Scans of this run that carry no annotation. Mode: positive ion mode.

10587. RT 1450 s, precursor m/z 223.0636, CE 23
**Very strong** 223.0633
**Strong** 142.0655	207.0323
**Medium** 63.0739	78.9216	152.1946

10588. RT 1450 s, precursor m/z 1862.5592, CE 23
**Very strong** 202.0893	210.2406	267.1053	309.2066	383.7042	510.2492	546.5977	623.5967	670.3442

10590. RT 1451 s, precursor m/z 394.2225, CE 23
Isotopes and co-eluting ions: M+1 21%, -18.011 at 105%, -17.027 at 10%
**Very strong** 51.5529	57.4351	60.5992	72.4137	74.8566	76.5061	84.2027	147.8919	221.4561	367.9368

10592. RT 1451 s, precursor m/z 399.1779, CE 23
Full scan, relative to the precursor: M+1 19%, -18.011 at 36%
**Very strong** 399.1775
**Weak** 80.9072	102.9935	267.9064

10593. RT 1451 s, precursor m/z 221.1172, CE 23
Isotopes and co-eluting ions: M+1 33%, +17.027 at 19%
**Very strong** 221.1171
**Strong** 90.9765
**Medium** 168.8775	186.0556
**Weak** 49.9240

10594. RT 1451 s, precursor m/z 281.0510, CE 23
**Very strong** 281.0519
**Strong** 70.9668	75.9494	113.1255	138.8874	203.0335

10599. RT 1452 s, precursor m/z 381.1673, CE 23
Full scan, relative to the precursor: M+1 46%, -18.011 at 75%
**Very strong** 381.1671
**Medium** 166.1375	198.8058	228.9679

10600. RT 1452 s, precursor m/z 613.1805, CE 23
**Very strong** 202.0780	357.0669
**Strong** 80.9846	120.9215	150.9656	203.0838	224.7515	237.9979	281.9836	356.0706	358.0683	489.0256

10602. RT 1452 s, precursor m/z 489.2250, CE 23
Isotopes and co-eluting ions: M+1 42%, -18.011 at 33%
**Very strong** 489.2248
**Strong** 202.0776
**Medium** 180.0836	228.9660	400.9849	404.9469
**Weak** 98.0638

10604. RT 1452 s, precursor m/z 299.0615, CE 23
**Very strong** 202.0782	228.9657
**Strong** 172.8690	179.1468	225.1293	296.1176
**Medium** 138.1688	177.7926

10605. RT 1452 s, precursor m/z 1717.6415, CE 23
**Very strong** 202.0782	228.9620
**Strong** 242.6431	707.4648

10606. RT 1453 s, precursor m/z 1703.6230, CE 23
**Very strong** 202.0778
**Strong** 203.0822	444.1422	466.7961	1338.2216
**Medium** 160.2884	292.7905	408.8353	415.7755	1002.8799

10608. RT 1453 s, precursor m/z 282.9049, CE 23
**Very strong** 202.0779
**Medium** 50.0737	103.9363	138.9580	159.1734	231.0432	231.1979

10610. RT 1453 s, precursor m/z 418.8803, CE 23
**Very strong** 202.0773
**Strong** 213.2625	289.8006	379.6597
**Medium** 197.8795

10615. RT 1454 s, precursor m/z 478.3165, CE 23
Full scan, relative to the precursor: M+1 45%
**Very strong** 202.0778
**Strong** 78.0276	145.9683	228.9711
**Medium** 269.1187	317.3246

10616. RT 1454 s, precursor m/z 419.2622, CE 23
**Very strong** 202.0780
**Strong** 203.0850	260.7484
**Medium** 82.9069	87.9855	213.8134

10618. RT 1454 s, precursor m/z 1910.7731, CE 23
**Very strong** 945.4860	1076.9661	1740.7577

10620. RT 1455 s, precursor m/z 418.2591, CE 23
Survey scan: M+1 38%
**Very strong** 99.9497	173.8216	204.7877	228.9614

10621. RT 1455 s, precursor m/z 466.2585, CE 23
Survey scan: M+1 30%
**Very strong** 228.9587	228.9731
**Strong** 56.9443	98.1045	109.9756	388.8322	418.3015	463.4215

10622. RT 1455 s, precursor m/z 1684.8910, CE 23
**Very strong** 271.5152	292.7664	339.4115	384.9116	962.7864

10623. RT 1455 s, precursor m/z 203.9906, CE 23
**Very strong** 203.9905
**Medium** 62.0576	93.1208	106.0315	163.1125

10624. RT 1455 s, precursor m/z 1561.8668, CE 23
**Very strong** 161.3979	236.1836	304.4057	495.5243	521.9288	571.7540	791.4623	935.4417

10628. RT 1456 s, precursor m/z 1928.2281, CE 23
**Very strong** 228.9642	1072.1890
**Strong** 230.2384	281.4969	285.5573	406.3759	594.8087	600.1316	702.4432	1201.6073	1694.0752

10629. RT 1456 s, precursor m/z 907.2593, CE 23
**Very strong** 202.0892	228.9722	356.0687
**Strong** 211.1156	416.3005	889.9199

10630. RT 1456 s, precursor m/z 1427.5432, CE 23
**Very strong** 202.0659
**Strong** 168.9555	235.8608	375.3108	412.0155	568.8342

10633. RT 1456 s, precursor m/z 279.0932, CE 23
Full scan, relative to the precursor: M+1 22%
**Very strong** 279.0931
**Strong** 228.9662
**Medium** 64.0656	90.0546	131.8811	170.1013	173.9039

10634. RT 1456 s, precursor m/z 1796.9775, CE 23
**Very strong** 202.0893	245.6664	394.9218	416.1162	712.6139	957.5128
**Strong** 173.7979

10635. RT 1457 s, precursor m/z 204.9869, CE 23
**Very strong** 204.9871
**Medium** 51.0536	84.9598	158.1651	179.0906

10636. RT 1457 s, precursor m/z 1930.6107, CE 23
**Very strong** 156.8784	177.0010	179.9572	191.7104	203.0711	224.1957	234.8897	523.0894	959.7985	1071.9792

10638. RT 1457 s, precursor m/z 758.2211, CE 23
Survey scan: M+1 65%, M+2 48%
**Very strong** 299.0616	429.0886	503.1073
**Strong** 281.0505	355.0698	359.0278	415.0359
**Medium** 149.0451	167.0553	202.0892	221.0846	225.0430	239.0958	341.0184

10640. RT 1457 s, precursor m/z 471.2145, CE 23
**Very strong** 228.9603	471.2144
**Strong** 202.0893	228.9759
**Medium** 52.9044	83.8881	100.9183	359.4028	393.1197	449.8287

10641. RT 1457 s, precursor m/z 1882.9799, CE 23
**Very strong** 157.9194	177.7433	203.7300	343.7155	351.9087	365.8354	379.4671	1050.5854	1319.1350	1380.5148	1390.3610

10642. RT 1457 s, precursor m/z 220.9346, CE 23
**Very strong** 90.9766
**Strong** 57.0871	75.0866	193.1226	202.0894
**Medium** 130.9272	151.9355	176.2235

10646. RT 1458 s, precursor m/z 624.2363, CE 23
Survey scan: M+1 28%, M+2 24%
**Very strong** 98.9241	181.1116	185.0864	201.0689	202.0894	228.9673	295.1015	314.8681	317.3517
**Strong** 82.0202

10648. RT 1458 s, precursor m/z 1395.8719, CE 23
**Very strong** 297.8877	371.6759	578.8176	653.4399	961.8328	1089.7205

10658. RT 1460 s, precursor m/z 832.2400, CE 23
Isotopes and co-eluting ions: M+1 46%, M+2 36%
**Very strong** 355.0702
**Strong** 299.0623
**Medium** 89.1270	104.0408	107.9664	129.0332	221.0845	228.9649	239.0956	281.0520	415.0369	489.6501	670.1894	741.8853

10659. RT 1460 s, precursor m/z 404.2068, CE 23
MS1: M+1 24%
**Very strong** 56.6885	59.4175	61.5387	67.3893	76.1219	81.5431	83.7434	130.1962	185.5120	208.8991	228.9660	324.0504

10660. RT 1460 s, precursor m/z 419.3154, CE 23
**Very strong** 53.9172	88.9167	121.8408	134.9006	172.0644	186.9071	203.8325

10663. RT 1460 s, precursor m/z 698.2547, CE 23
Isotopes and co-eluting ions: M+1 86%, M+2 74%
**Very strong** 96.9408	126.0574	163.9247	175.0222	202.0895	295.1035	346.4130	656.2270
**Strong** 134.8810

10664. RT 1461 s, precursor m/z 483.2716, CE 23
**Very strong** 166.2132	213.7961	284.0316	386.4042

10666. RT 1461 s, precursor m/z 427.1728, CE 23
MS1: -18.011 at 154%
**Very strong** 427.1713
**Medium** 56.9114	102.8516	324.2511

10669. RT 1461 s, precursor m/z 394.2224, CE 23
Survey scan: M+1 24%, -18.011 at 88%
**Very strong** 52.9030	202.8833	277.1689	280.0421	339.7932

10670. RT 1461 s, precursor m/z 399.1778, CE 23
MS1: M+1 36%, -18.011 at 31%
**Very strong** 399.1777
**Weak** 170.0381	228.9649	232.9429	240.8491	367.2256

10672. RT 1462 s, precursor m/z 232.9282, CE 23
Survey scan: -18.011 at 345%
**Very strong** 134.8584	174.1794

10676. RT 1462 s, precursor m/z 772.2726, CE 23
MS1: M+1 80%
**Very strong** 228.9660
**Strong** 202.0893	239.0948
**Medium** 80.9476	101.0219	121.0614	147.8076	260.0462	472.7194

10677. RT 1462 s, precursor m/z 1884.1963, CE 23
**Very strong** 156.1798	215.4480	272.7437	323.7840	388.1645	893.8800	1005.0567	1399.2321	1437.7776

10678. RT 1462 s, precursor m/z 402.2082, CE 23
**Very strong** 106.8473	155.8411	165.8563	202.0894	284.0664	363.1861
**Strong** 171.0927	358.3370

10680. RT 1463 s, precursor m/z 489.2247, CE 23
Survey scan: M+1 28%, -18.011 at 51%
**Very strong** 489.2253
**Medium** 69.8888	88.9782	152.8742	165.8007	335.3100	400.9813

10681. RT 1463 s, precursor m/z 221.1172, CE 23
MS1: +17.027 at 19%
**Very strong** 221.1171
**Strong** 90.9766
**Weak** 54.0218	81.9326	100.9300	103.0858	202.7740

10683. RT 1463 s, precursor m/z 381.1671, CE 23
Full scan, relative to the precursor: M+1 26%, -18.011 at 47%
**Very strong** 381.1674
**Medium** 56.9197	199.9503	202.0893
**Weak** 69.9134

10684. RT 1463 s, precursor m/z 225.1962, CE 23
**Very strong** 225.1958
**Medium** 54.9023	92.9995

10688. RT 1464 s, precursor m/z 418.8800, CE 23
**Very strong** 51.6684	72.0562	79.2184	103.3655	132.2504	135.5227	140.6347	154.7225	202.0893	224.7814
**Strong** 82.6315

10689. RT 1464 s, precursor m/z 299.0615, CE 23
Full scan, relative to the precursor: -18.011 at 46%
**Very strong** 57.0805	67.8955	79.0235	95.9369	179.8018	223.9758	225.1279	228.9690	240.9751	251.2671

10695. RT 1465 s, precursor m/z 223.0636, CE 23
**Very strong** 223.0643
**Strong** 202.0895

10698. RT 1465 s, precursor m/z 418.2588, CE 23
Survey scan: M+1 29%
**Very strong** 65.0076	158.0912	228.9641	232.7369	283.9258	356.8295

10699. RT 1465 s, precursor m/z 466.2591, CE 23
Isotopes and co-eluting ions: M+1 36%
**Very strong** 228.9589	228.9741
**Strong** 160.8266

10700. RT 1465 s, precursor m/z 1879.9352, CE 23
**Very strong** 509.0410	623.2560	1867.9458

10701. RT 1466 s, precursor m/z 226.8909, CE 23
**Very strong** 202.0659	202.0893	226.8910
**Strong** 204.1890

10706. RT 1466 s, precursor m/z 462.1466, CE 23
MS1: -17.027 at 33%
**Very strong** 68.9991	88.9783	113.9248	123.8939	130.9576	202.0893	228.9658	232.2561	359.9961

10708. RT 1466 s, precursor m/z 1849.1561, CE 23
**Very strong** 154.0315	174.2926	183.6953	202.0891	250.8945	430.8486	845.8631	876.1650	969.0552	1021.2056	1285.9365

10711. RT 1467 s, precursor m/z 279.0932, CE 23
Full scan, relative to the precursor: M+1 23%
**Very strong** 279.0934
**Medium** 57.0700	105.0831	150.9717	178.9763	210.0863
**Weak** 164.0684

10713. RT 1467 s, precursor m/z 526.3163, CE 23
**Very strong** 228.9583	228.9736
**Strong** 201.1739	435.4355

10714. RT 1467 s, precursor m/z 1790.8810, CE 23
**Very strong** 202.0777
**Medium** 165.8045	195.2915	248.5230	312.9558	426.7318	840.9966	907.8728	1154.9520

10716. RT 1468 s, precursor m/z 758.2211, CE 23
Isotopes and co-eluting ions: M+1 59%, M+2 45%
**Very strong** 299.0616	429.0882	503.1076
**Strong** 202.0779	239.0948	281.0511	355.0698	359.0287	415.0360
**Medium** 149.0451	221.0845	295.1025	341.0182	435.3578

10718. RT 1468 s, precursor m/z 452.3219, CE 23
**Very strong** 202.0776
**Strong** 53.0624
**Medium** 182.7784	336.9247	397.7664	410.3546

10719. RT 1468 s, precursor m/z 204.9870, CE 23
**Very strong** 202.0777	204.9871
**Medium** 80.8905	88.9782

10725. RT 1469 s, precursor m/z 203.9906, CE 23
**Very strong** 202.0776	203.9906
**Medium** 47.0174	47.0309	48.0463	77.9524	110.9529	178.1107

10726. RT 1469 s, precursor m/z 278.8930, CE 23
**Very strong** 202.0773
**Medium** 61.8955	240.1621	265.7308

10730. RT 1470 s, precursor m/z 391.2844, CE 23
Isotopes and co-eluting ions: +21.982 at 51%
**Very strong** 202.0779	228.9690
**Strong** 159.8845
**Medium** 88.9782	224.1476

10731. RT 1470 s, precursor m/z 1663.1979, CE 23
**Very strong** 202.0779
**Strong** 208.1593	228.9663
**Medium** 166.4739	189.7375	337.2591	432.7241	439.8509	650.2132	768.1710

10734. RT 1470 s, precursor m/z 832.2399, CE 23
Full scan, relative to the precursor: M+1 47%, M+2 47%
**Very strong** 355.0700
**Strong** 299.0622
**Medium** 115.9115	167.0560	221.0841	239.0963	281.0517	377.8674	429.0908	639.7472	641.7361

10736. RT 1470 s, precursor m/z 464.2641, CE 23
**Very strong** 52.9081	64.0679	66.0148	86.9623	86.9655	113.0381	195.1361	249.0202	330.3835

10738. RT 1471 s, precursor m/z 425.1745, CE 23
**Very strong** 425.1741
**Strong** 69.0524	138.8717	152.9140	196.2009	214.2155	223.9819

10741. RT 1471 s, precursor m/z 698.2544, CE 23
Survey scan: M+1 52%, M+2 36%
**Very strong** 114.9068	228.9679	249.0131	312.3343	438.0626	592.9208	666.7880	670.4175

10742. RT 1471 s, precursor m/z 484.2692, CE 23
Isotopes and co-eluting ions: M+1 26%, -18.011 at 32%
**Very strong** 56.9924	118.8855	228.9678	234.8596	250.9515

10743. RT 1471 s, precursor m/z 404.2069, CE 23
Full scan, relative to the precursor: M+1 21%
**Very strong** 80.7931	104.3256	137.2943	159.4818	182.8646	203.0716	205.5206	354.8626

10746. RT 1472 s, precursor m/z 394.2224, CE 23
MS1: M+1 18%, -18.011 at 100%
**Very strong** 61.0598	88.9781	138.9489	160.1078	179.9671	183.9965	185.0863	300.8471	323.3863	324.7483	348.1654	386.6791

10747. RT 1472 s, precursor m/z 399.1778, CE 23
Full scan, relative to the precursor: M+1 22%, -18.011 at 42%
**Very strong** 399.1775
**Weak** 56.0806	98.9234	107.0299	197.8659	233.8742	294.9915

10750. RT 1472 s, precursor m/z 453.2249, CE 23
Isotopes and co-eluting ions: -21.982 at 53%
**Very strong** 202.0658	453.2248
**Strong** 88.9784	225.9678	426.9930

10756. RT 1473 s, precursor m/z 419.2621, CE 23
**Very strong** 194.2372	318.2092	338.0107	374.2110

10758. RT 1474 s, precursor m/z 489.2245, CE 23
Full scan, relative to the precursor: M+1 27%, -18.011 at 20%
**Very strong** 489.2248
**Medium** 198.2338
**Weak** 117.0982	188.8925	208.0134	473.4612

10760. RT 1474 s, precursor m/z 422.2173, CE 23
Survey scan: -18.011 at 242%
**Very strong** 228.9666
**Strong** 88.9786
**Medium** 50.8991	55.9160	209.7609	282.1297	302.9312	310.3122	325.3728	331.1468	344.9974	359.6556

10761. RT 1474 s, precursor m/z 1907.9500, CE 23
**Very strong** 156.6723	158.4699	160.9760	163.3501	180.4336	202.0893	212.8084	274.1878	663.6861	940.1719	1082.8311	1540.1146

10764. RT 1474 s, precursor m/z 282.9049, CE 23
**Very strong** 202.0895	245.2820
**Strong** 66.0222	77.0378	94.0022	147.9416

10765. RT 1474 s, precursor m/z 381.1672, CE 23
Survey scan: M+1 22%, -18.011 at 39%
**Very strong** 381.1673
**Medium** 50.4892	52.8126	54.8207	57.4314	79.0669	92.5769	195.3737	304.0614	366.4948

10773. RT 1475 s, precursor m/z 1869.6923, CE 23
**Very strong** 150.1380	207.2682	211.3360	228.9683	246.7153	428.1490	774.7616	922.0277	1091.9342

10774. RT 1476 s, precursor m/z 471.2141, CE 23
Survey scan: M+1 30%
**Very strong** 471.2133
**Medium** 88.9783	124.8356	238.9757	426.8178

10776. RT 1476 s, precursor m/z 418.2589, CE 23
**Very strong** 67.1009	202.0895	228.9632
**Strong** 52.9589	70.8793	336.7832

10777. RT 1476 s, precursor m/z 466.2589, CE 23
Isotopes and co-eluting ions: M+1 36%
**Very strong** 54.9789	88.9784	93.8764	103.8854	178.0836	179.9931	228.9628

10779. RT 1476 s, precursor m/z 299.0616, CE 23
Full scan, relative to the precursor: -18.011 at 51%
**Very strong** 75.1029	96.1242	202.0895	225.1281
**Strong** 59.9614	110.0034

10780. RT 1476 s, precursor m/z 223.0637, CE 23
**Very strong** 223.0639
**Medium** 141.1385

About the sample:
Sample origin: Homo sapiens
Mass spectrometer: Thermo Orbitrap Exploris 240
Study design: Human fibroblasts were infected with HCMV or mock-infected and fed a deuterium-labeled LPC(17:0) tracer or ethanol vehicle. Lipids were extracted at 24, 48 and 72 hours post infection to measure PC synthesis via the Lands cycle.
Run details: strain: HFF-hTERT fibroblasts; material: cultured fibroblast cells; treatment: HCMV infection (TB40/E-GFP); time: 48 hours post infection
Study: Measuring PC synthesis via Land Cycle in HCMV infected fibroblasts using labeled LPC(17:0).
